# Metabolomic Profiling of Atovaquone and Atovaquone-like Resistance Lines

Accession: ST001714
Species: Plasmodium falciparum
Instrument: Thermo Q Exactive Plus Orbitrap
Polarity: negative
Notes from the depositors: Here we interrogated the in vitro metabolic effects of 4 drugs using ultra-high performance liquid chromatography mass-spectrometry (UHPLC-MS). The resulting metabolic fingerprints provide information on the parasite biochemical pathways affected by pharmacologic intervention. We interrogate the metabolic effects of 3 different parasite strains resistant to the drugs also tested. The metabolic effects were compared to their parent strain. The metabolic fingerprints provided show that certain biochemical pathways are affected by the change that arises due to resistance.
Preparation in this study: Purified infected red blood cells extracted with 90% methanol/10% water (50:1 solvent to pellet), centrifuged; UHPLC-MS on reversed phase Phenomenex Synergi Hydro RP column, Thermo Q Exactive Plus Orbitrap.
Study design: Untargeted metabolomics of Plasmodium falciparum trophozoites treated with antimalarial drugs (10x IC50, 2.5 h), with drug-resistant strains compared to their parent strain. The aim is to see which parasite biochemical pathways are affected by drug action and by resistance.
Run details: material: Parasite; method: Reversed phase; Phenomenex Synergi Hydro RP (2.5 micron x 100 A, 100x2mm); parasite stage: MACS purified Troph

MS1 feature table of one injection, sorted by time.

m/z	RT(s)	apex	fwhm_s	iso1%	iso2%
119.947	522	4.7e5	14	-	-
121.944	522	1.6e5	14	-	-
174.002	523	3.6e5	13	3	-
129.976	524	2.0e5	12	-	-
159.965	525	5.7e5	8	-	-
301.981	525	1.5e5	11	-	-
254.136	526	2.4e5	6	10	-
225.926	526	3.3e5	6	-	-
245.895	526	1.1e5	7	-	-
162.914	526	9.7e4	8	15	-
326.193	527	3.3e5	9	12	-
222.952	527	2.9e5	7	-	-
243.899	527	2.7e5	7	-	-
231.943	527	1.8e5	6	-	-
181.947	528	4.1e5	13	-	-
225.994	528	2.2e5	12	-	-
148.970	528	1.2e5	7	-	-
97.965	529	2.1e5	14	-	-
215.029	531	1.9e5	6	-	-
181.027	531	2.8e5	7	7	-
88.040	533	3.6e5	7	-	-
212.054	533	2.9e5	7	9	-
146.983	534	9.6e4	18	-	-
111.020	534	5.4e5	7	-	-
344.102	535	1.2e5	7	20	29
390.128	536	1.1e5	8	-	-
201.017	536	9.9e4	29	-	-
186.966	537	1.1e5	23	-	-
253.030	537	9.7e4	21	-	-
211.074	537	1.4e5	22	-	-
116.972	538	5.3e5	21	-	-
196.092	538	4.9e5	24	-	-
219.143	538	4.6e5	52	8	-
204.124	538	3.8e5	28	-	-
160.999	538	3.7e5	19	-	-
209.004	538	3.1e5	26	6	-
267.046	538	2.4e5	21	-	-
192.958	538	1.8e5	25	-	-
229.069	538	1.7e5	25	-	-
143.108	538	1.6e5	94	-	-
164.957	538	1.3e5	26	-	-
262.166	538	1.1e5	27	-	-
122.033	538	1.0e5	26	-	-
102.020	538	9.2e4	28	-	-
162.996	539	1.1e5	19	-	-
141.092	539	2.5e5	98	-	-
174.992	539	2.1e5	29	-	-
117.929	539	2.0e5	27	-	-
118.969	539	1.8e5	21	-	-
115.076	539	1.0e5	88	-	-
155.032	539	9.1e4	27	-	-
115.921	540	6.5e5	30	-	-
100.934	540	4.6e5	29	-	-
169.048	540	3.6e5	27	-	-
181.009	540	3.0e5	24	-	-
113.022	540	2.9e5	26	-	-
305.023	540	2.9e5	23	-	-
154.928	540	2.8e5	18	-	-
99.006	540	2.3e5	26	-	-
127.040	540	2.2e5	10	-	-
143.021	540	2.1e5	51	-	-
189.008	540	2.0e5	28	-	-
254.959	540	1.8e5	27	-	-
260.976	540	1.6e5	21	-	-
159.122	540	1.4e5	26	-	-
149.043	540	1.3e5	22	-	-
154.087	540	1.2e5	30	-	-
143.032	540	1.2e5	25	-	-
157.048	540	1.2e5	24	-	-
215.054	540	1.1e5	20	-	-
156.925	540	9.0e4	19	-	-
284.990	542	1.4e5	27	-	-
147.047	542	9.0e4	24	-	-
110.976	543	5.8e5	7	-	-
381.009	543	1.3e5	26	-	-
94.981	543	1.3e5	26	-	-
186.046	543	1.3e5	26	-	-
192.088	544	9.4e4	97	-	-
250.994	545	2.4e5	15	-	-
195.099	545	1.2e5	24	-	-
300.135	547	2.6e5	8	-	-
160.935	547	2.4e5	24	-	-
176.002	547	1.8e5	13	-	-
197.043	548	1.3e5	12	-	-
115.040	548	6.4e5	12	6	-
131.944	548	9.3e4	27	-	-
213.038	551	7.2e5	12	8	-
144.967	551	5.2e5	12	4	32
154.996	551	4.2e5	13	-	-
171.986	551	4.1e5	12	-	-
251.015	551	3.1e5	13	12	-
267.066	551	2.0e5	9	-	-
246.135	551	2.0e5	10	-	-
199.022	551	1.6e5	13	-	-
279.010	551	1.4e5	7	-	-
184.986	551	1.3e5	11	-	-
190.994	551	1.3e5	13	-	-
327.001	551	9.5e4	14	-	-
206.968	552	3.0e5	13	-	-
244.998	552	3.0e5	12	8	-
104.043	554	3.0e5	30	-	-
540.031	560	2.5e5	9	17	-
698.079	560	1.2e5	15	25	-
601.078	561	1.7e5	7	46	-
744.105	561	2.2e5	17	-	-
760.079	562	1.5e5	16	-	-
119.035	568	2.3e5	9	-	-
364.119	568	1.2e5	7	16	-
100.040	568	2.0e5	42	-	-
229.012	569	2.4e5	11	-	-
143.032	569	1.1e5	10	-	-
164.957	569	9.0e4	20	-	-
174.993	570	2.6e5	85	-	-
222.999	570	1.4e5	19	-	-
188.018	570	1.2e5	18	-	-
260.976	570	1.1e5	81	-	-
155.033	570	9.3e4	81	-	-
178.973	570	7.1e5	70	2	-
171.028	570	5.4e5	82	5	-
204.124	570	3.6e5	12	-	-
143.991	570	2.9e5	7	-	-
113.022	570	2.9e5	6	-	-
116.972	570	2.7e5	6	-	-
209.005	570	2.2e5	81	-	-
160.999	570	2.0e5	17	-	-
112.986	570	2.0e5	8	-	-
134.895	570	1.9e5	5	-	-
143.021	570	1.7e5	9	-	-
101.024	570	1.5e5	42	-	-
121.031	570	1.4e5	92	-	-
154.928	570	1.3e5	18	-	-
229.069	570	1.3e5	81	-	-
157.048	570	1.2e5	6	-	-
118.969	570	1.0e5	7	-	-
352.065	573	1.2e5	8	-	-
306.050	574	1.7e5	11	-	-
320.093	577	2.8e5	8	12	4
297.067	582	2.1e5	8	11	-
144.030	587	1.8e5	8	-	-
148.007	597	2.8e5	8	-	-
245.114	601	3.0e5	9	9	-
145.051	601	2.7e5	10	7	-
329.125	601	1.6e5	8	-	-
205.029	602	2.5e5	8	-	-
269.103	602	9.4e4	8	12	-
213.017	609	4.4e5	11	6	-
372.171	613	3.8e5	49	-	-
451.352	613	1.1e5	38	-	-
426.164	615	1.0e5	12	-	-
313.081	616	5.3e5	12	-	-
373.308	616	3.0e5	52	-	-
306.229	616	1.8e5	41	-	-
298.164	616	1.1e5	46	-	-
334.141	616	9.2e4	48	-	-
405.032	616	2.4e5	8	12	-
345.011	616	1.0e5	8	-	-
267.096	618	2.2e5	8	11	-
272.140	620	9.1e4	48	-	-
276.199	621	4.6e5	42	-	-
274.203	621	3.1e5	43	-	-
378.188	621	2.3e5	48	-	-
352.065	621	1.5e5	11	-	-
133.051	621	1.1e5	16	-	-
340.211	621	9.1e4	46	20	-
310.169	623	3.7e5	42	-	-
429.370	623	1.7e5	33	27	-
297.188	623	2.3e5	46	-	-
454.174	623	9.4e4	48	-	-
275.203	626	1.1e5	41	-	-
170.082	627	1.4e5	74	-	-
282.169	627	1.6e5	50	-	-
375.189	628	9.7e4	7	-	-
485.135	632	2.2e5	8	21	-
384.033	636	1.1e5	7	-	-
369.022	636	6.2e5	7	11	-
695.088	636	2.1e5	5	20	-
445.017	636	1.5e5	7	-	-
348.038	636	1.2e5	6	-	-
445.008	636	1.1e5	7	-	-
255.010	636	9.9e4	7	-	-
259.130	640	3.3e5	8	11	-
181.010	640	3.2e5	81	5	-
189.008	640	2.5e5	92	6	-
171.066	640	1.1e5	17	-	-
263.013	640	9.1e4	76	-	-
150.056	640	9.1e4	30	-	-
267.046	641	1.8e5	81	-	-
256.996	641	1.5e5	80	-	-
305.023	643	2.8e5	79	-	-
337.045	643	1.8e5	6	10	-
352.065	644	4.4e5	8	12	9
352.159	644	1.7e5	10	11	-
199.059	645	4.3e5	7	8	-
289.214	646	4.2e5	27	14	-
265.169	646	1.5e5	13	12	28
131.071	646	1.4e5	13	-	-
114.093	647	1.5e5	14	-	-
213.038	647	1.5e5	14	-	-
401.183	647	1.2e5	5	25	-
145.051	647	4.1e5	7	8	-
117.929	647	2.6e5	56	7	-
127.040	647	2.5e5	5	-	-
177.077	647	1.6e5	29	-	-
127.077	647	1.2e5	8	-	-
114.934	647	1.1e5	55	-	-
134.895	647	1.0e5	7	-	-
229.012	648	2.9e5	6	-	-
345.276	648	1.8e5	63	-	-
341.318	649	3.1e5	5	21	-
199.001	649	3.1e5	5	-	-
513.211	649	2.6e5	6	26	-
423.153	649	2.3e5	7	-	-
190.018	649	2.3e5	5	-	-
801.251	649	2.3e5	4	30	-
505.167	649	2.3e5	7	20	-
285.255	649	1.8e5	6	24	-
657.106	649	1.5e5	5	-	-
415.035	649	1.5e5	5	-	-
342.229	649	1.0e5	6	-	-
245.043	649	1.0e5	5	-	-
210.150	649	6.2e5	5	11	-
237.092	649	5.9e5	6	9	6
540.206	649	5.4e5	6	22	-
635.124	649	4.9e5	4	17	7
206.119	649	4.0e5	5	15	-
230.022	649	2.7e5	6	-	-
141.056	649	2.5e5	10	-	-
343.041	649	2.3e5	6	11	-
579.104	649	1.7e5	4	18	-
136.077	649	1.6e5	5	-	-
132.924	649	1.6e5	12	-	-
131.944	649	1.6e5	13	-	-
196.134	649	1.2e5	5	-	-
112.041	649	1.2e5	4	-	-
155.463	649	1.0e5	6	-	-
344.245	649	1.0e5	8	-	-
577.088	649	9.6e4	4	-	-
341.026	649	9.0e4	6	-	-
160.936	650	7.2e5	53	-	-
158.527	650	1.7e5	4	22	-
384.149	650	1.6e5	8	-	-
116.921	650	1.6e5	20	-	-
359.292	650	1.2e5	6	25	-
158.939	650	1.0e5	9	-	-
159.939	650	1.8e5	53	-	-
415.026	652	4.1e5	6	10	-
247.014	652	1.3e5	8	-	-
238.969	652	9.6e4	10	-	-
218.999	652	9.2e4	8	-	-
261.030	652	3.3e5	8	11	-
454.174	652	1.4e5	7	-	-
527.338	652	1.2e5	7	34	-
581.153	652	1.1e5	6	26	-
358.155	653	1.1e5	7	-	-
374.993	653	6.3e5	7	10	-
316.979	653	2.1e5	10	10	33
390.144	653	1.4e5	8	16	39
456.996	653	1.3e5	7	-	-
201.026	654	3.6e5	11	7	-
220.996	654	3.2e5	11	8	-
284.991	654	3.2e5	8	-	-
192.959	654	1.7e5	7	-	-
381.010	655	3.2e5	8	10	-
348.087	655	2.7e5	7	13	-
204.124	655	1.8e5	60	-	-
254.959	655	1.8e5	9	-	-
431.251	655	1.1e5	7	22	-
204.943	655	1.1e5	32	-	-
220.960	655	9.4e4	10	-	-
117.006	657	1.1e5	3	-	-
333.014	658	1.3e5	5	-	-
275.009	658	2.9e5	8	9	-
232.960	658	1.3e5	7	-	-
294.975	658	1.1e5	6	-	-
216.945	658	1.0e5	5	-	-
272.993	658	9.1e4	5	-	-
221.004	659	4.0e5	9	6	-
332.147	659	3.4e5	8	10	-
296.991	659	3.1e5	8	9	-
185.007	659	2.3e5	8	-	-
243.049	659	2.2e5	7	-	-
174.978	659	1.7e5	8	-	-
139.001	659	1.6e5	7	-	-
376.119	659	1.2e5	7	-	-
279.010	659	1.2e5	6	10	-
201.997	659	9.1e4	7	-	-
195.033	661	3.5e5	9	6	5
354.190	661	1.2e5	10	17	-
276.199	666	5.1e5	31	13	-
310.169	666	2.8e5	24	-	-
297.188	666	1.5e5	25	-	-
306.229	666	1.1e5	21	-	-
428.059	666	1.8e5	8	16	-
277.086	666	1.2e5	7	-	-
275.203	667	1.2e5	20	-	-
211.038	669	1.1e5	7	-	-
282.169	669	1.3e5	23	14	-
373.308	670	5.7e5	76	22	-
429.370	670	1.3e5	18	-	-
211.059	670	1.6e5	6	-	-
330.167	670	1.3e5	7	17	-
394.123	671	1.8e5	7	16	-
204.028	674	1.6e5	7	-	-
368.154	675	1.1e5	28	-	-
159.066	677	3.4e5	9	8	-
141.056	677	2.2e5	4	-	-
219.087	677	1.9e5	19	-	-
116.035	677	1.5e5	28	-	-
378.188	677	1.4e5	29	-	-
218.103	677	4.7e5	7	-	-
279.099	680	1.3e5	8	-	-
324.216	680	9.9e4	22	19	-
361.046	683	1.5e5	7	13	-
262.130	683	1.6e5	38	14	-
231.019	683	1.2e5	57	-	-
234.106	683	9.8e4	41	-	-
219.087	684	1.8e5	22	-	-
209.059	687	2.2e5	40	11	37
261.134	687	1.3e5	34	15	-
213.075	687	1.1e5	17	-	-
116.973	687	1.0e5	60	-	-
333.055	687	9.7e4	47	-	-
327.038	689	3.8e5	49	13	-
321.232	689	1.1e5	60	-	-
355.069	692	1.6e5	44	-	-
265.032	693	1.7e5	6	-	-
263.007	694	2.2e5	63	-	-
151.061	696	2.2e5	6	-	-
510.218	696	2.2e5	7	22	-
173.082	700	4.0e5	44	9	-
232.119	700	2.5e5	61	11	-
155.033	700	2.5e5	64	-	-
189.077	700	1.4e5	14	-	-
216.161	701	2.1e5	49	12	-
141.056	701	4.0e5	42	-	-
359.158	701	2.2e5	7	14	-
230.176	702	2.4e5	49	-	-
251.051	705	5.4e5	48	-	-
246.038	705	1.3e5	63	-	-
260.150	705	1.3e5	56	-	-
279.083	706	2.0e5	44	13	-
213.075	706	1.2e5	23	-	-
352.159	706	1.7e5	41	-	-
246.135	708	2.1e5	63	13	-
194.095	708	6.4e5	72	9	-
138.020	708	3.6e5	8	8	-
265.169	708	9.8e4	56	-	-
389.168	709	2.8e5	7	18	-
235.119	711	1.3e5	76	-	-
183.028	712	4.0e5	28	-	-
229.192	712	2.2e5	51	-	-
211.059	712	1.2e5	26	-	-
131.035	712	5.8e5	17	5	-
131.071	712	2.8e5	27	7	-
283.055	712	1.9e5	7	-	-
286.239	712	9.1e4	24	-	-
161.046	713	9.8e4	10	-	-
356.104	714	2.8e5	7	14	-
273.066	715	4.0e5	47	-	-
289.213	715	3.1e5	64	-	-
151.061	715	2.2e5	41	-	-
196.092	715	2.2e5	67	10	-
204.121	715	1.2e5	45	-	-
228.197	715	1.1e5	37	-	-
262.166	715	1.0e5	68	-	-
153.016	715	9.6e4	46	-	-
354.129	715	1.9e5	7	14	-
247.174	715	1.8e5	43	-	-
368.108	715	1.0e5	8	-	-
174.077	715	1.0e5	18	-	-
247.057	716	7.2e5	8	9	-
229.047	716	1.0e5	8	-	-
346.126	717	6.1e5	8	15	-
269.039	717	1.3e5	7	-	-
219.143	720	6.1e5	52	5	-
154.087	720	3.3e5	43	9	-
152.072	720	2.7e5	7	9	-
297.070	722	1.8e5	6	-	-
363.035	722	2.5e5	8	11	-
318.094	722	2.1e5	8	13	-
224.127	722	1.3e5	41	-	-
161.046	723	2.8e5	13	8	-
158.009	725	3.6e5	7	7	-
279.021	725	3.3e5	10	-	-
274.961	725	3.1e5	7	-	-
197.018	725	2.7e5	9	9	-
176.033	725	2.4e5	7	-	-
114.020	725	1.6e5	7	-	-
232.995	725	1.4e5	10	-	-
157.025	725	1.4e5	7	-	-
355.008	725	1.1e5	10	-	-
159.030	725	9.5e4	13	-	-
273.004	726	5.2e5	9	8	-
261.055	726	2.9e5	7	9	-
185.082	726	1.5e5	18	-	-
395.043	726	1.5e5	7	-	-
294.995	726	1.0e5	9	-	-
147.030	727	5.5e5	14	-	-
245.114	727	3.3e5	8	12	-
285.070	727	2.0e5	8	-	-
